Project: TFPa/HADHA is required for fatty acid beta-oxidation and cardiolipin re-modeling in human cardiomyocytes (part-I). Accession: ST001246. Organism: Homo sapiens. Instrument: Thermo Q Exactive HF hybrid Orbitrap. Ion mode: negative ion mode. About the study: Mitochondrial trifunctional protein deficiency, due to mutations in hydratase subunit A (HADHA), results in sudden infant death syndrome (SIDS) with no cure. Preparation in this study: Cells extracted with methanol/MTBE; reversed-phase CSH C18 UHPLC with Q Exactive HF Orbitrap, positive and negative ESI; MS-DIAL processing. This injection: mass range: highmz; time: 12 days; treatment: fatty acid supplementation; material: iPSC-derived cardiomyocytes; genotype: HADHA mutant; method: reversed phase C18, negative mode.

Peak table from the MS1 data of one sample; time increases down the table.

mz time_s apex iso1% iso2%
1883.2564 254 5.3e4 109 70
1652.0608 254 5.1e4 - -
1756.1146 254 4.0e4 125 -
1593.0435 254 3.7e4 - -
1626.1155 254 3.5e4 - -
1556.0875 254 2.6e4 80 -
1670.0862 254 2.4e4 - -
1635.0806 254 1.6e5 - -
1666.0832 254 7.5e4 90 71
1450.0839 254 5.0e4 74 32
1487.0853 254 3.7e4 87 40
1577.0897 254 3.4e4 74 -
1393.9717 254 2.2e4 71 42
1477.0462 254 1.8e5 88 41
1608.0606 254 1.4e5 113 -
1586.0883 254 1.2e5 73 -
1630.0366 254 5.5e4 - -
1508.0356 254 2.6e4 94 -
1293.8056 255 2.5e4 - -
1255.7684 255 1.3e5 78 33
1277.7133 255 1.1e5 63 61
1304.7351 255 2.9e4 - -
1287.7462 256 8.2e4 64 -
1369.7477 256 2.5e4 79 31
1323.7428 256 3.2e4 - -
1527.0635 256 1.4e5 88 40
1588.0499 256 8.2e4 - -
1490.0360 256 2.4e4 - -
1526.0488 257 2.9e4 - -
1543.0379 257 2.9e4 - -
1567.0781 257 1.3e5 55 -
1769.0774 257 8.2e4 - -
1552.0623 257 7.4e4 - -
1554.0806 257 7.2e4 - -
1643.0907 257 2.7e4 - -
1561.0799 257 2.7e4 - -
1553.0718 257 1.0e5 - -
1207.7605 257 7.6e4 - -
1708.0862 257 4.4e4 - -
1555.0904 257 3.0e4 - -
1206.7571 258 1.9e5 - -
1720.0718 258 1.3e5 - -
1516.0581 258 1.3e5 83 45
1794.0879 258 8.8e4 99 -
1768.0726 258 8.2e4 - -
1664.0924 258 6.4e4 - -
1512.0217 258 4.8e4 - -
1742.0523 258 4.3e4 - -
1709.0962 258 3.7e4 - -
1492.0223 258 2.5e4 - -
1462.0081 258 2.2e4 72 -
1513.0284 258 1.2e5 - -
1645.0525 258 1.1e5 - -
1503.0539 258 8.0e4 63 -
1718.0549 258 7.1e4 - -
1619.0285 258 3.1e4 - -
1467.0518 258 3.1e4 - -
1489.0239 258 2.9e4 - -
1667.0232 258 2.7e4 - -
1398.9808 258 2.7e4 90 -
1448.9919 258 2.7e4 115 51
1555.9948 258 2.6e4 - -
1818.0884 258 2.3e4 - -
1488.0190 259 3.0e4 - -
1819.0934 259 2.4e4 - -
1466.0470 259 4.0e4 - -
1234.7783 259 2.8e4 24 -
1591.0738 259 1.5e5 40 -
1514.0372 259 1.3e5 79 -
1233.7753 259 9.7e4 - -
1536.0200 259 4.1e4 92 -
1498.0688 259 2.2e4 - -
1313.7706 259 2.2e4 - -
1574.1018 260 1.1e5 103 42
1719.0630 260 1.1e5 - -
1820.1032 260 8.1e4 93 80
1499.0811 260 5.7e4 76 45
1644.0327 260 5.3e4 - -
1767.0615 260 3.6e4 - -
1643.0190 260 3.1e4 - -
1599.1052 260 2.8e4 - -
1741.0408 260 2.7e4 - -
1451.0901 260 2.2e4 47 -
1538.0405 260 1.4e5 - -
1669.0454 260 1.3e5 - -
1743.0636 260 9.2e4 - -
1600.1154 260 8.8e4 88 39
1523.0811 260 6.6e4 - -
1595.0337 260 5.8e4 - -
1546.0430 260 4.2e4 88 -
1496.0210 260 4.2e4 90 -
1470.0074 260 3.2e4 80 66
1765.0496 260 3.0e4 - -
1492.0615 260 2.8e4 76 37
1846.1192 260 2.3e4 103 57
1621.0512 261 2.0e5 - -
1693.0403 261 1.9e5 - -
1824.1364 261 1.6e5 103 55
1524.0859 261 1.6e5 79 36
1715.0154 261 5.6e4 94 -
1692.0328 261 4.6e4 - -
1593.0081 261 4.2e4 - -
1530.9951 261 3.5e4 - -
1480.9796 261 3.1e4 - -
1456.9811 261 2.9e4 60 36
1606.1012 261 2.8e4 - -
1557.0031 261 2.5e4 - -
1642.1032 261 1.4e5 - -
1692.1231 262 5.8e4 - -
1554.0807 262 4.1e4 134 -
1481.9892 262 1.2e5 100 46
1353.7505 262 1.0e5 77 -
1367.7665 262 8.6e4 73 27
1293.7294 262 6.4e4 66 27
1594.0173 262 5.7e4 - -
1464.0250 262 5.0e4 77 -
1955.2717 262 4.9e4 108 -
1519.0838 262 4.7e4 - -
1605.0960 262 3.5e4 - -
1505.0694 262 3.3e4 - -
1455.9731 262 3.1e4 - -
1673.3438 262 2.8e4 - -
1498.0261 262 2.8e4 - -
1307.7437 262 9.5e4 71 -
1289.7397 262 7.8e4 - -
1582.1315 262 2.8e4 108 -
1339.7336 262 2.7e4 87 -
1597.0508 263 1.9e5 108 -
1508.0052 263 1.9e5 83 59
1622.0581 263 1.8e5 - -
1663.1071 263 1.8e5 58 -
1257.7828 263 1.2e5 72 29
1720.0730 263 9.8e4 - -
1596.0434 263 6.3e4 - -
1207.7652 263 6.2e4 101 26
1600.0818 263 5.4e4 - -
1490.0410 263 4.7e4 73 -
1506.9946 263 4.3e4 - -
1625.0957 263 3.9e4 - -
1593.0889 263 3.1e4 - -
1479.9734 263 2.7e4 - -
1633.1488 263 2.9e4 - -
1715.1260 264 1.4e5 78 43
1505.9903 264 4.9e4 - -
1695.0930 264 1.0e5 - -
1760.1035 264 6.6e4 - -
1658.0771 265 1.9e5 84 -
1772.5632 265 1.5e5 120 -
1741.0861 265 1.1e5 - -
1758.0964 265 8.5e4 - -
1772.6499 265 1.5e5 65 -
1757.0865 265 4.7e4 - -
1602.0517 266 1.2e5 - -
1694.0977 266 8.0e4 - -
1797.0979 266 1.6e5 - -
1740.0817 266 1.4e5 - -
1742.0917 266 1.1e5 - -
1779.1212 266 9.4e4 - -
1824.1335 267 8.9e4 - -
1632.0543 267 8.8e4 - -
1603.0507 267 6.6e4 - -
1669.0496 267 5.9e4 - -
1207.7658 267 4.5e4 - -
1719.0622 267 1.4e5 95 -
1764.1617 268 3.3e4 - -
1507.0992 268 3.0e4 - -
1420.9938 268 1.7e5 - -
1466.0907 268 6.8e4 101 -
1657.0632 268 6.3e4 - -
1478.0521 268 6.1e4 84 -
1547.0634 268 5.8e4 - -
1483.0038 268 5.3e4 74 82
1443.9928 269 1.3e5 109 -
1393.9727 269 1.0e5 88 49
1251.7652 269 6.8e4 80 -
1717.1303 269 3.3e4 108 -
1494.0365 269 2.9e4 - -
1208.7721 269 2.6e4 - -
1553.0796 269 1.9e5 109 -
1257.7834 269 1.3e5 93 38
1581.0254 269 1.0e5 - -
1495.8179 269 9.5e4 - -
1497.2713 269 8.1e4 - -
1490.0390 269 5.9e4 95 -
1311.7754 269 4.0e4 69 -
1464.0182 269 2.7e4 - -
1668.1133 270 1.9e5 - -
1503.0632 270 1.6e5 95 50
1527.0642 270 1.4e5 80 -
1695.0601 270 1.1e5 - -
1421.9975 270 1.1e5 46 25
1645.0398 270 9.7e4 - -
1301.0234 270 8.0e4 95 36
1427.9956 270 7.3e4 68 -
1477.0464 270 6.5e4 - -
1557.0284 270 6.1e4 - -
1360.9190 270 5.6e4 96 64
1595.0244 270 5.2e4 - -
1461.0137 270 4.5e4 99 -
1271.8560 270 4.1e4 63 -
